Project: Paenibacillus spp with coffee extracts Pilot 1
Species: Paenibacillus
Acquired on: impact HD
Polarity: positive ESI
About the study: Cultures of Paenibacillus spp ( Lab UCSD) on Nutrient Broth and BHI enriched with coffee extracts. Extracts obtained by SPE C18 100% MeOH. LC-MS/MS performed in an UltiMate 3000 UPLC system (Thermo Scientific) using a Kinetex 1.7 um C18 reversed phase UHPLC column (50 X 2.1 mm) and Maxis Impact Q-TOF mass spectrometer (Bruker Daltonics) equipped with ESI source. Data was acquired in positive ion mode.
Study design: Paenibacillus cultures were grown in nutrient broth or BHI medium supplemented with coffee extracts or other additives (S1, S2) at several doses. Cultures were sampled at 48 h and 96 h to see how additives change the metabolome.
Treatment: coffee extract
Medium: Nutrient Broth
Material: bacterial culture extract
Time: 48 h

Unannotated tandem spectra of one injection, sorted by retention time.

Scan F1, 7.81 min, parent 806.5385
803.2226:100
783.8743:86
803.5564:74
783.5399:71
802.8873:65
784.2097:60
803.8901:36
784.5426:32
804.2255:15
784.8781:13
790.7823:7
804.5579:5
791.0361:5
802.5463:5

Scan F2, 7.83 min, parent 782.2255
780.5621:100
779.7753:69
780.0246:68
780.2770:54
779.5261:44
764.5300:28
764.1941:26
764.8633:16
765.5153:12
768.5178:11
467.3049:10
765.1985:9
524.3205:9
768.7690:9

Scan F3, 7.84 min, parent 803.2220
803.2218:100
783.8748:85
783.5389:73
784.2086:49
784.5430:24
784.8795:11
801.5389:5
790.7842:4
783.2010:3
791.0313:3
785.2104:3
799.5470:3
799.2179:3
790.5362:2

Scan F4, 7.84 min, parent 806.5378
803.2216:100
783.8749:80
803.5555:74
783.5383:67
802.8875:67
784.2086:53
803.8901:34
784.5428:28
804.2252:16
784.8781:12
804.5576:7
802.5470:5
790.7813:5
791.0303:5

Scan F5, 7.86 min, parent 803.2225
803.2216:100
783.8745:88
783.5398:72
784.2088:51
784.5434:28
784.8765:12
790.7836:4
785.2114:4
801.5402:4
791.0302:3
783.2012:3
790.5283:2
799.5547:2
782.8661:2

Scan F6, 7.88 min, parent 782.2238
779.7745:100
780.0261:95
780.5537:84
780.2763:75
779.5226:59
764.1951:21
764.5300:20
438.2834:15
764.8636:13
525.3495:13
496.3295:12
743.2462:12
467.3069:11
769.0203:11

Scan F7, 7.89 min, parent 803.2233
803.2224:100
783.8755:83
783.5407:70
784.2106:49
784.5441:25
784.8776:10
785.2123:5
791.0325:4
790.7811:4
801.5389:3
799.5495:3
790.5355:2
791.2833:2
783.2002:2

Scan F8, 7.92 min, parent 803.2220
803.2214:100
783.8728:79
783.5397:67
784.2075:48
784.5431:22
784.8755:8
785.2096:3
801.5354:2
799.5507:2
791.0334:2
790.7809:2
783.2015:2
799.2174:2
791.2754:2

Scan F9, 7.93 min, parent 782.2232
779.7738:100
780.0258:92
779.5250:78
780.2739:77
780.5520:69
525.3469:17
438.2794:15
764.5195:13
467.3045:13
769.0153:13
409.2611:12
496.3269:11
447.2856:11
779.2028:11

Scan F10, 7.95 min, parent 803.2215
803.2224:100
783.8748:75
783.5394:63
784.2082:42
784.5435:22
784.8786:10
785.2139:3
790.7789:2
799.5554:2
791.0335:2
801.5383:2
790.5300:2
779.7751:2
791.2841:2

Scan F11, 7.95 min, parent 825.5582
803.2217:100
802.8879:92
803.5562:66
783.5402:51
783.8740:48
803.8914:41
822.5687:34
822.2338:33
784.2072:31
825.5696:30
802.5507:26
822.9030:23
784.5442:22
821.9028:21

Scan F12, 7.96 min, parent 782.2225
780.0257:100
779.7739:98
780.2743:75
779.5248:60
780.5349:50
467.3056:15
438.2834:12
769.2690:12
409.2595:11
778.5323:11
496.3295:11
447.2869:10
743.5058:10
779.3281:10

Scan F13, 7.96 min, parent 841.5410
783.8734:100
783.5392:85
784.2082:74
784.5434:35
825.8233:18
784.8778:17
826.0711:16
825.5687:12
817.8975:11
826.3247:10
817.5596:10
826.5709:8
818.2338:8
785.2100:7

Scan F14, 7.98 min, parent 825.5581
803.2221:100
802.8873:80
803.5569:71
783.8757:45
783.5386:44
803.8911:41
822.5690:38
784.2099:38
822.2328:36
825.5692:35
821.8978:23
822.9057:22
802.5527:21
804.2266:19

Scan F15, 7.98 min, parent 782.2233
780.0248:100
779.7744:89
779.5276:63
780.2761:60
780.5472:49
438.2811:12
778.8659:12
768.7662:12
743.2507:11
496.3292:11
769.0164:10
778.5266:10
467.8073:10
769.2638:10

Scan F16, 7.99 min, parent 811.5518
783.8739:100
783.5382:79
784.2079:66
811.5608:39
784.5451:33
785.2123:27
784.8784:25
791.0303:14
790.7816:10
768.7641:10
791.2852:9
791.5342:9
769.0229:7
794.5288:7

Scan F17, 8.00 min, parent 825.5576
803.2213:100
802.8857:90
803.5554:74
822.5692:52
822.2338:48
803.8901:44
783.5397:42
783.8743:39
784.2085:32
822.9037:31
802.5486:20
821.8976:19
784.5421:17
802.2161:16

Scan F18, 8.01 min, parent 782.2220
780.0269:100
779.7747:93
780.2760:72
779.5241:57
780.5302:45
496.3265:12
438.2823:11
186.1037:11
778.5337:10
743.2484:10
769.0212:10
409.2587:10
175.1120:9
779.2012:9

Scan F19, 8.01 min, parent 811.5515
783.8742:100
783.5390:99
784.2093:77
811.5615:38
784.5433:33
784.8766:25
785.2130:23
791.2773:17
790.7844:15
791.0321:13
791.5331:12
785.5463:10
769.2598:9
780.0270:9

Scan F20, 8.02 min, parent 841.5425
783.8739:100
783.5397:81
784.2078:74
784.5421:37
826.0720:19
825.8216:18
784.8813:15
817.8945:12
826.3220:11
825.5702:10
818.2349:9
817.5621:9
805.2932:7
826.5723:7

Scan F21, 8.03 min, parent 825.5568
803.2223:100
802.8864:88
803.5573:81
822.5699:55
822.2334:48
803.8895:40
783.5412:37
822.9048:36
783.8757:35
784.2090:30
821.8976:25
802.5517:24
823.2391:18
804.2239:18

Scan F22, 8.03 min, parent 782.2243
780.0238:100
779.7756:93
780.2755:78
779.5275:65
780.5278:52
467.3077:14
525.3467:13
778.5309:12
768.7725:12
743.5021:11
438.2810:10
743.2545:10
769.0209:10
496.3265:9

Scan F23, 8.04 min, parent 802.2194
783.8748:100
783.5400:69
784.2101:65
802.2160:30
784.5434:23
798.5482:13
798.8848:11
784.8801:9
799.2224:5
799.5485:3
785.2103:3
798.2188:2
768.7800:2
790.7830:2

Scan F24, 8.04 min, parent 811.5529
783.8741:100
783.5392:86
784.2079:63
784.5454:42
811.5632:40
784.8765:34
785.2111:21
791.2787:12
808.5472:12
791.0326:11
769.2672:11
790.7831:11
794.5383:10
779.7797:10

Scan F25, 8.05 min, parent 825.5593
803.2255:100
802.8899:88
803.5587:74
822.5711:60
822.2366:52
803.8928:41
822.9074:40
783.5411:34
783.8778:32
784.2137:28
823.2404:24
802.5532:22
804.2267:20
821.9025:18

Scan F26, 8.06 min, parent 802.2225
783.8757:100
783.5421:72
784.2117:60
802.2165:31
784.5446:26
798.8853:12
798.5494:12
784.8812:10
799.2221:5
780.0252:3
799.5541:3
467.3051:3
780.2734:2
790.7817:2

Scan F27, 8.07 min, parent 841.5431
783.8757:100
783.5416:79
784.2107:64
784.5449:34
825.8251:21
826.0746:19
826.3275:13
784.8807:12
818.2324:12
817.9004:12
825.5681:11
817.5639:10
822.5702:10
822.2374:9

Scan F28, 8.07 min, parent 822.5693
803.2247:100
802.8907:87
803.5579:66
822.5709:61
803.8903:31
802.5510:22
804.2251:19
802.2158:16
783.5386:15
805.2954:13
783.8721:13
805.5469:12
780.0254:12
819.7982:12

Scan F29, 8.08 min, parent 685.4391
685.4374:100
519.2623:2
186.9759:1
683.4250:1
254.9672:1
214.9520:1
104.9632:1
90.9477:1
520.2627:1
647.3798:1
172.9587:1

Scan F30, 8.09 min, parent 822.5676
803.2232:100
802.8887:88
822.5708:63
803.5571:58
803.8920:30
802.5530:22
783.5378:14
804.2290:14
802.2208:14
805.2959:13
805.5415:12
783.8756:11
820.0541:10
780.0305:10

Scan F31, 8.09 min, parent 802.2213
783.8770:100
783.5418:77
784.2099:62
802.2163:38
784.5440:30
798.5528:11
798.8866:10
784.8807:10
799.2234:6
496.3286:3
785.2109:3
779.5264:3
784.0370:3
409.2614:3

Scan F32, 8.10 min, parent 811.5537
783.8749:100
783.5415:69
784.2103:68
811.5626:46
784.5473:36
784.8789:24
785.2171:18
769.0207:14
768.7713:14
791.0336:13
794.5370:11
791.5340:11
808.5452:10
793.2097:9

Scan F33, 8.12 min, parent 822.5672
803.2222:100
802.8887:89
822.5707:75
803.5582:68
803.8925:34
802.5549:20
802.2155:16
783.5391:13
685.4362:13
804.2261:12
818.9062:12
805.5449:12
805.2963:11
820.3033:11

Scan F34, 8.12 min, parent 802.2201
783.8755:100
783.5412:75
784.2103:67
802.2167:41
784.5456:30
784.8825:12
798.5478:11
798.8867:9
799.2280:6
409.2630:4
799.5450:4
467.3050:4
785.2129:4
769.2678:3

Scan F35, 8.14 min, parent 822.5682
803.2225:100
802.8879:93
822.5700:75
803.5573:56
803.8909:27
802.5513:18
802.2172:12
804.2244:12
805.5445:12
780.0256:10
783.5402:10
805.2921:10
783.8759:10
819.8082:9

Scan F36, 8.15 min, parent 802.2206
783.8751:100
783.5397:83
784.2112:72
802.2148:43
784.5450:32
798.5471:11
784.8826:9
798.8887:8
799.2211:5
785.2164:5
409.2613:4
496.3235:4
467.3033:3
438.2823:3

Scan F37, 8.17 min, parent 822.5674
803.2224:100
802.8882:92
822.5695:85
803.5566:67
803.8914:31
802.5519:18
805.2944:14
804.2244:14
802.2156:10
820.0516:10
685.4380:10
805.5412:10
779.7760:10
818.9026:9

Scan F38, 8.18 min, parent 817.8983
817.8980:100
816.3016:45
816.0476:24
805.5413:14
805.2927:13
780.0244:11
779.7719:11
793.2028:9
779.5219:8
780.2719:7
792.8704:7
802.8869:7
805.0349:7
685.4404:6

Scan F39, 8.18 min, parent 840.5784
783.8743:100
783.5392:72
784.2084:68
784.5420:39
837.2457:33
840.5838:31
822.5659:29
837.5794:25
825.8224:24
817.8999:22
826.0696:22
822.2313:19
836.9058:19
822.9026:16

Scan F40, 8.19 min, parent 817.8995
817.8975:100
816.2992:55
816.0511:33
780.0250:16
805.5425:16
805.2910:15
779.5250:13
779.7767:10
685.4386:10
805.0477:9
805.7968:9
793.2070:8
793.5415:7
780.2747:7

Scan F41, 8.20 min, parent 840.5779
783.8749:100
784.2097:79
783.5388:78
840.5831:40
837.2462:40
784.5414:40
822.5698:33
822.2367:32
825.8204:31
837.5785:31
826.0732:27
836.9088:23
817.8967:22
817.5619:21

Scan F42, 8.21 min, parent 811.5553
783.8766:100
783.5391:88
811.5609:81
784.2092:56
784.5435:44
784.8746:25
808.5509:24
809.2971:21
794.2838:19
768.7686:19
794.0422:17
808.7899:17
794.5367:15
785.2081:15

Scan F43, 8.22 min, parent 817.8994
817.8996:100
816.2989:37
816.0485:22
685.4348:19
805.5398:17
805.2945:13
780.0246:12
779.7740:10
805.0460:10
803.2221:8
792.8722:8
686.4441:8
793.2089:7
779.5228:7

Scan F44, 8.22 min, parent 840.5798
783.8751:100
783.5388:77
784.2092:67
837.2466:46
840.5844:43
822.5701:40
836.9099:35
784.5429:34
837.5798:33
822.2337:30
817.8978:29
825.8219:27
826.0689:25
826.3234:23

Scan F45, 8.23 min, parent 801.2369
783.5398:100
783.8743:94
784.2081:55
784.5453:24
798.8855:12
798.2161:11
798.5455:11
780.5293:10
409.2628:8
769.0176:8
438.2845:7
783.0284:7
799.5519:7
783.2766:7

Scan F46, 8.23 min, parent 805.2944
803.2228:100
802.8881:75
803.5577:74
783.8754:15
783.5421:11
802.5495:10
784.2099:9
802.2165:7
784.5446:5
805.2926:4
784.8819:2

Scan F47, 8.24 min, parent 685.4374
685.4373:100

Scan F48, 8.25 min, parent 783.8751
783.8749:100
780.2732:6
780.5226:3
769.0181:3
780.0252:3
768.7693:2
781.5347:2
780.7753:2
769.2672:2
781.7423:1
768.5206:1
769.5169:1
743.2562:1
781.9401:1

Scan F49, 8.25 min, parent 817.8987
817.8965:100
685.4364:56
816.3014:27
816.0502:20
686.4404:18
158.1318:16
805.2903:12
805.5455:10
805.0425:8
805.7933:8
780.0257:7
779.7704:7
793.5385:5
783.5367:5

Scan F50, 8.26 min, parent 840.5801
783.8731:100
783.5390:86
784.2068:72
822.5718:59
840.5845:59
837.2464:57
837.5796:52
822.2355:48
825.8199:45
822.9030:38
836.9080:38
817.8991:38
826.0716:35
784.5436:34

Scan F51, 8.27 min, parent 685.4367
685.4364:100

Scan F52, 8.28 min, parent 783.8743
783.8734:100
780.2751:6
780.5262:4
780.0203:3
768.7656:3
769.0204:3
780.7672:2
769.2677:2
768.5179:2
743.5047:2
779.7711:2
781.7457:2
781.5286:2
781.3395:2

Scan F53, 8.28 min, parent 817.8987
685.4348:100
817.8971:100
686.4390:42
816.2976:31
158.1316:28
816.0521:23
805.5406:17
805.2955:13
805.7894:10
779.7710:10
780.0300:9
805.0370:7
780.5134:7
779.5230:7

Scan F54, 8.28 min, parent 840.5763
783.8737:100
822.5683:96
784.2079:92
840.5810:89
783.5374:83
837.2420:81
822.2332:72
837.5765:66
825.8188:61
822.9029:58
836.9092:53
826.0710:48
817.8950:46
687.4435:41

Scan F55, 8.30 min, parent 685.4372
685.4366:100

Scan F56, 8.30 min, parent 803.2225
803.2220:100
783.8744:9
783.5395:7
784.2107:5
784.5392:3
438.2817:1
784.8785:1
525.3469:1
467.3004:1
758.0154:1
409.2616:1
496.3259:1
447.2879:1
389.2416:1

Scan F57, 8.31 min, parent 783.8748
783.8744:100
780.2680:5
780.0219:5
768.7688:5
780.5253:5
769.0154:4
769.2675:4
780.7762:3
781.7432:2
124.0615:2
768.5198:2
769.5161:2
496.3236:2
781.9401:2

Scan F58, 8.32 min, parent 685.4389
685.4387:100

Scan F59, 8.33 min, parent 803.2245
803.2237:100
783.8753:6
783.5397:5
784.2090:3
784.5438:2
496.3278:1
467.3033:1
784.8781:1
525.3459:1
583.3921:1
409.2611:1
389.2457:1
554.3708:1
795.5497:1

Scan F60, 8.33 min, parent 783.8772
783.8760:100
780.2745:7
769.0247:5
780.5322:5
768.7653:4
780.0242:4
768.5162:3
769.2689:3
780.7751:2
781.7354:2
769.5223:2
496.3260:2
781.9366:2
743.2432:2

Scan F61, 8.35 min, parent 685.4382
685.4376:100

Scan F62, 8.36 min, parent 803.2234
803.2230:100
783.5402:5
783.8741:5
784.2104:3
784.5399:2
496.3307:1
438.2816:1
467.3028:1
784.8759:1
496.8324:1
380.2363:1
409.2609:1
447.2899:1
525.3469:1

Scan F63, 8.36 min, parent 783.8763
783.8743:100
768.7672:6
769.0197:5
780.2793:5
780.5236:5
768.5154:4
769.2666:3
780.0238:3
781.5425:3
781.7368:3
780.7764:3
743.0060:2
124.0609:2
743.2521:2

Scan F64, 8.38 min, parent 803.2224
803.2220:100
783.8729:4
783.5393:4
784.2117:2
784.5414:1
467.3020:1
438.2836:1
554.3717:1
496.3260:1
783.2848:1
525.3482:1
768.7730:1
186.1049:1
389.2429:1

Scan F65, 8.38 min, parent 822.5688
822.5693:100
685.4367:89
803.2227:72
802.8872:66
803.5567:49
686.4418:34
803.8899:23
158.1316:10
804.2254:9
687.4413:8
819.7978:6
805.2930:6
820.0486:6
818.5669:5

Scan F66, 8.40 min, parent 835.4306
685.4369:100
686.4406:42
687.4466:12
783.8746:6
832.5692:6
832.2376:5
803.5563:5
831.5651:4
794.2872:4
803.2179:3
832.9081:3
783.5369:3
816.5473:3
784.2048:3

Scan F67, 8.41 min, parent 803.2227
803.2223:100
783.8742:2
783.5372:2
784.2108:2
467.3058:1
438.2823:1
409.2602:1
784.5430:1
175.1123:1
525.3433:1
380.2361:1
496.3271:1
447.2898:1
554.8718:1

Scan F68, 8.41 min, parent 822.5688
822.5690:100
685.4371:90
803.2225:69
802.8885:57
803.5557:42
686.4403:33
803.8908:21
804.2258:9
158.1314:9
687.4435:7
820.0530:6
819.7994:5
820.5510:4
820.2986:4

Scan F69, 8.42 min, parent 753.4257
685.4369:100
686.4408:48
687.4467:12
88.0812:6
750.1848:3
749.8520:2
688.4483:2
703.4423:1
89.0834:1

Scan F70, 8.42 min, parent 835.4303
685.4367:100
686.4404:42
687.4434:13
832.5694:5
832.2382:5
832.9067:4
817.9019:3
803.2178:3
803.5588:3
804.2231:3
783.5419:3
803.8873:2
817.5614:2
794.0343:2

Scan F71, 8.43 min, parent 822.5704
822.5698:100
685.4380:95
803.2225:68
802.8887:54
803.5579:43
686.4416:35
803.8923:20
158.1320:11
804.2283:7
687.4464:6
820.0537:6
819.8043:5
805.2903:5
820.3062:5

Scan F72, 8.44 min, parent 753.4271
685.4376:100
686.4405:46
687.4445:12
88.0820:6
688.4525:2
703.4463:2
749.8450:2
750.1849:1
750.5165:1
750.7563:1

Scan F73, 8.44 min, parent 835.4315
685.4379:100
686.4418:46
687.4451:11
832.5711:7
832.2427:6
803.2234:5
803.5552:5
831.5652:4
817.9015:4
817.5659:4
832.9048:4
803.8859:3
794.5361:3
831.8116:3

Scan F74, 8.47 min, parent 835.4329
685.4388:100
686.4416:38
687.4440:10
803.2238:6
832.5668:6
803.5577:5
832.2368:5
831.5657:5
794.2897:5
804.2249:4
803.8942:3
817.8970:3
832.9138:3
817.5632:3

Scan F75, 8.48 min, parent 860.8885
803.2231:100
802.8867:79
803.5577:66
803.8925:43
804.2291:15
837.2480:10
804.5621:10
840.5841:9
837.5812:9
840.3311:8
836.9120:7
840.0811:7
825.8210:6
840.8398:6

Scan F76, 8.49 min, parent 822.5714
822.5719:100
685.4392:65
803.2241:63
802.8897:52
803.5590:39
686.4429:22
803.8936:19
158.1321:9
804.2274:7
819.8041:7
687.4459:6
820.0547:6
820.3016:5
819.5538:4

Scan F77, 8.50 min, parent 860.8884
803.2244:100
802.8901:79
803.5575:68
803.8908:35
804.2242:17
837.2443:10
840.3344:10
840.5823:9
837.5828:9
825.8228:8
826.3256:7
836.9159:6
820.0568:6
804.5598:6

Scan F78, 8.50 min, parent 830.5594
685.4385:100
803.2240:52
803.5577:44
803.8920:40
804.2268:37
802.8917:36
686.4418:22
804.5587:17
830.5613:12
826.8262:10
811.8096:9
826.5803:9
811.3131:8
794.2880:8

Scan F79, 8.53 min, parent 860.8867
803.2234:100
802.8887:73
803.5576:71
803.8931:30
804.2262:17
837.2515:11
840.5859:11
840.3318:8
836.9114:8
840.8360:8
826.0714:7
804.5612:7
841.5798:6
837.5819:6

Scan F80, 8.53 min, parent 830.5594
803.2221:100
803.5579:98
685.4387:92
803.8917:87
802.8867:81
804.2258:74
804.5676:25
826.5745:24
826.8243:22
830.5579:21
686.4384:19
811.3071:19
811.5591:16
811.8133:16

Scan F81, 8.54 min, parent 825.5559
822.5698:100
822.2350:86
822.9050:72
803.2224:59
802.8882:44
803.5568:42
823.2394:38
803.8908:23
821.8982:18
823.5730:16
804.2267:11
686.4409:7
823.9070:6
821.5623:4

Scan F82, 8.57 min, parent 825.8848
822.5695:100
822.9034:74
822.2347:69
803.2224:57
802.8876:45
803.5565:39
823.2393:36
803.8912:19
823.5707:17
804.2253:10
821.8961:6
823.9073:5
804.5607:4
686.4387:4

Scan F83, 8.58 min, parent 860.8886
803.2226:100
802.8877:84
803.5555:66
803.8927:38
804.2261:19
837.2471:13
840.5862:13
837.5764:11
841.5808:10
840.3326:10
840.8356:9
841.9175:9
836.9116:8
804.5566:7

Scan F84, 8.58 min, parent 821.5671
803.2216:100
802.8884:73
803.5579:63
821.5641:30
803.8916:26
817.8976:18
820.0568:17
685.4390:16
818.2354:15
819.8043:12
804.2263:9
818.5671:8
819.5545:8
686.4383:8

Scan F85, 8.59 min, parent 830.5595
803.2225:100
803.5554:98
802.8897:91
804.2243:83
803.8924:74
685.4374:42
804.5616:29
830.5593:25
811.3125:23
811.5638:21
826.8237:17
826.5764:15
811.8124:14
826.3222:12

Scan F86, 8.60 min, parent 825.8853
822.5697:100
822.9045:69
822.2349:64
803.2229:48
802.8883:41
823.2390:34
803.5570:32
803.8907:18
823.5728:17
804.2251:8
823.9088:6
821.8965:5
804.5582:3
686.4417:3

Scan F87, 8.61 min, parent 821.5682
803.2242:100
803.5577:69
802.8898:69
821.5633:31
803.8919:23
817.8976:18
685.4380:16
818.2314:16
820.0552:16
819.8036:14
804.2266:9
819.5598:8
818.5631:7
158.1326:6

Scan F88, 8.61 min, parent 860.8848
803.2228:100
803.5583:82
802.8871:77
803.8934:42
804.2256:15
840.5828:12
841.5807:10
837.2502:10
840.3328:10
837.5797:9
836.9131:9
841.9179:9
804.5591:8
825.8251:8

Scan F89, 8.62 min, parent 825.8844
822.5690:100
822.9039:74
822.2338:65
803.2233:45
802.8869:38
823.2378:37
803.5560:32
803.8900:17
823.5703:16
804.2247:8
821.8966:6
823.9108:5
804.5593:3
811.5596:2

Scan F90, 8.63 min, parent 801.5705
783.5274:100
798.5471:85
438.2817:83
798.2942:80
409.2610:78
783.2808:73
496.3279:72
798.0368:68
783.7731:64
554.3688:62
467.3069:58
389.2445:55
758.0165:54
799.5336:54

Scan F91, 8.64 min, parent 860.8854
803.2223:100
802.8869:87
803.5564:74
803.8914:40
804.2247:16
837.2432:16
837.5820:14
840.3340:13
841.9139:13
841.5784:12
826.0730:12
840.5835:11
836.9097:11
825.8209:10
